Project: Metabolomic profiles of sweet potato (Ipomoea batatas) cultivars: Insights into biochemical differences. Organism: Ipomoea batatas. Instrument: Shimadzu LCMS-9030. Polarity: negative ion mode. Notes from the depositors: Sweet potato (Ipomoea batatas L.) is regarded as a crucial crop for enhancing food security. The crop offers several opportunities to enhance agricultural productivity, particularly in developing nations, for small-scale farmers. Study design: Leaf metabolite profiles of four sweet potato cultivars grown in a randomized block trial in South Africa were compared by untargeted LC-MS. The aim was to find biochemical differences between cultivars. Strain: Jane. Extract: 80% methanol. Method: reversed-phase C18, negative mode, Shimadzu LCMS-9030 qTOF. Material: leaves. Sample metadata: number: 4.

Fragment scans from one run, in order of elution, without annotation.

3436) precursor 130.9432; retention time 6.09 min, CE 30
Mass	Relative
100.933	100

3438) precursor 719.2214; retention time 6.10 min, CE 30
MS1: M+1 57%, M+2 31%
Mass	Relative
125.024	4
161.045	5
191.058	2
231.209	3
275.201	25
397.136	40
415.146	27
457.189	2
511.162	12
527.157	6
599.221	5
614.202	100
615.208	16
615.337	2

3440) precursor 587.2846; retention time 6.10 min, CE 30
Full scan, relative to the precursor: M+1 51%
Mass	Relative
173.048	91
191.055	100
293.229	44
555.254	74

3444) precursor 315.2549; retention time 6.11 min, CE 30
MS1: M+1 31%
Mass	Relative
315.258	100

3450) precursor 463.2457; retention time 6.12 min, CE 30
Mass	Relative
134.037	77
135.045	83
161.023	63
175.040	64
179.035	95
295.230	46
431.242	100

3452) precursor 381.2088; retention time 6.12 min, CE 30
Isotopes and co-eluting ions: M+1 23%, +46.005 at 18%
Mass	Relative
133.028	100

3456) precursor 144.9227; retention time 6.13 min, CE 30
Mass	Relative
100.932	100

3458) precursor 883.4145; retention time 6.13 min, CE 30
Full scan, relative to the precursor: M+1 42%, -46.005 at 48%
Mass	Relative
559.192	100
577.201	19
837.414	32

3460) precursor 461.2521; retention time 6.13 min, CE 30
Mass	Relative
134.037	52
135.045	49
179.036	39
293.214	100
461.255	40

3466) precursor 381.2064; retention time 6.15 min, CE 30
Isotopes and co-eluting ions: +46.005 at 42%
Mass	Relative
133.030	100

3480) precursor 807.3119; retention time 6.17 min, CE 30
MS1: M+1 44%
Mass	Relative
100.933	62
130.943	100

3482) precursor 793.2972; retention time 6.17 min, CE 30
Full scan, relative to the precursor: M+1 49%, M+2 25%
Mass	Relative
116.928	100
188.737	1
436.278	2

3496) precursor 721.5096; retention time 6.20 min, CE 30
Mass	Relative
101.024	4
113.024	4
119.035	4
125.024	5
143.035	4
161.045	5
179.056	5
221.067	2
235.082	13
253.093	3
263.078	2
277.093	1
277.217	56
287.077	4
305.088	4
323.099	2
379.125	1
397.136	100
397.279	2
415.146	42
415.270	1
675.360	2

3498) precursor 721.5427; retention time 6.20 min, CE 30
Mass	Relative
101.024	5
113.024	4
119.034	4
125.024	4
131.034	1
143.035	4
161.045	5
179.056	6
221.067	2
235.082	13
253.093	3
263.078	2
277.093	2
277.217	57
277.328	2
287.077	4
305.088	4
323.099	2
379.125	1
397.136	100
397.255	1
397.279	1
415.146	42
675.362	2

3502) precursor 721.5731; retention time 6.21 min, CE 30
Mass	Relative
101.024	5
113.024	4
119.035	5
125.024	5
143.035	4
161.045	5
179.056	5
221.066	2
235.083	13
253.093	3
263.077	2
277.093	1
277.217	58
277.333	1
287.078	4
305.088	4
323.099	2
397.136	100
397.278	1
415.146	43
675.362	2

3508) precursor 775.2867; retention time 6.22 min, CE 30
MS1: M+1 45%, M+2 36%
Mass	Relative
100.932	25
116.928	39
329.001	23
371.005	36
387.164	64
461.045	38
579.228	48
729.281	68
739.269	69
775.288	100

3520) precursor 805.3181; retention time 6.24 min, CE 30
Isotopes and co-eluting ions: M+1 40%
Mass	Relative
128.949	100

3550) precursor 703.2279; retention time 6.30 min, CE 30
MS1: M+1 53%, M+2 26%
Mass	Relative
112.989	11
511.156	10
512.174	8
539.190	7
571.188	23
599.214	25
657.224	46
659.242	15
703.227	100

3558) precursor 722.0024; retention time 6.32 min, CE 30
Mass	Relative
101.024	5
113.024	4
119.035	5
125.024	7
143.035	5
161.045	6
179.056	7
180.060	2
235.082	14
236.086	6
253.092	4
277.093	2
277.217	40
278.221	43
287.079	4
288.081	2
305.088	5
306.093	2
323.099	2
397.136	100
397.245	2
397.261	2
398.139	85
398.251	3
398.277	2
415.146	37
416.150	30
676.363	3

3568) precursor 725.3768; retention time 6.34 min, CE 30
Mass	Relative
278.219	80
279.221	83
280.233	27
295.099	21
398.140	86
399.141	100
400.142	96
401.148	35
418.152	54

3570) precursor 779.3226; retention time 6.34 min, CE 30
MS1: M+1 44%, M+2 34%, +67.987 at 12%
Mass	Relative
102.958	83
455.054	100
733.274	50

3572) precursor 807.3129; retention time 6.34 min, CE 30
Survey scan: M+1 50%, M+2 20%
Mass	Relative
100.933	55
100.987	1
100.995	1
130.944	100
131.010	3
131.021	1

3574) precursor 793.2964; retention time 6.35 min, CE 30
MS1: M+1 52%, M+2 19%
Mass	Relative
116.928	100
116.990	3
117.004	2

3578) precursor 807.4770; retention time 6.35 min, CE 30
Mass	Relative
100.933	65
100.984	1
130.944	100
131.008	3
131.020	1
131.030	1
131.111	1

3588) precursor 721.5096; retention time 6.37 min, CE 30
Mass	Relative
101.024	4
113.024	3
119.035	5
125.024	4
131.035	1
143.035	4
161.045	4
179.056	5
217.072	1
221.067	1
235.082	11
253.093	3
263.077	2
277.093	2
277.217	51
277.333	1
287.077	4
305.088	4
323.099	2
379.125	1
397.136	100
397.256	1
397.278	1
415.146	41
675.362	2

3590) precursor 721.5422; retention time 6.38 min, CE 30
Mass	Relative
101.024	4
113.024	3
119.034	4
125.024	5
131.035	1
143.035	4
161.045	4
179.056	5
221.067	1
235.082	13
245.067	1
253.093	3
263.077	2
277.093	1
277.217	57
277.322	3
287.077	4
305.088	4
323.099	2
379.125	1
397.136	100
397.256	1
397.278	1
415.146	42
675.361	2

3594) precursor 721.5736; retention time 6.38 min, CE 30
Mass	Relative
101.024	4
113.024	4
119.034	4
125.024	5
131.035	1
143.035	4
161.045	4
179.056	5
221.067	1
235.082	12
253.093	3
263.078	2
277.217	58
277.319	2
277.331	1
287.077	4
305.088	4
323.099	2
397.136	100
397.256	1
397.278	1
397.687	1
415.146	40
415.270	1
675.360	2

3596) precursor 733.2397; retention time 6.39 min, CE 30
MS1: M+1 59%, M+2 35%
Mass	Relative
130.944	7
394.672	2
586.167	9
614.204	100
687.232	14
688.245	8
689.246	9
733.238	99

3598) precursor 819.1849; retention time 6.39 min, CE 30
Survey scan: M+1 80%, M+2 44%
Mass	Relative
100.933	100
130.944	99
757.151	12

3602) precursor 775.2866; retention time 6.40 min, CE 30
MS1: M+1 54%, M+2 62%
Mass	Relative
377.019	24
387.158	23
549.213	23
649.230	30
729.275	60
775.294	100
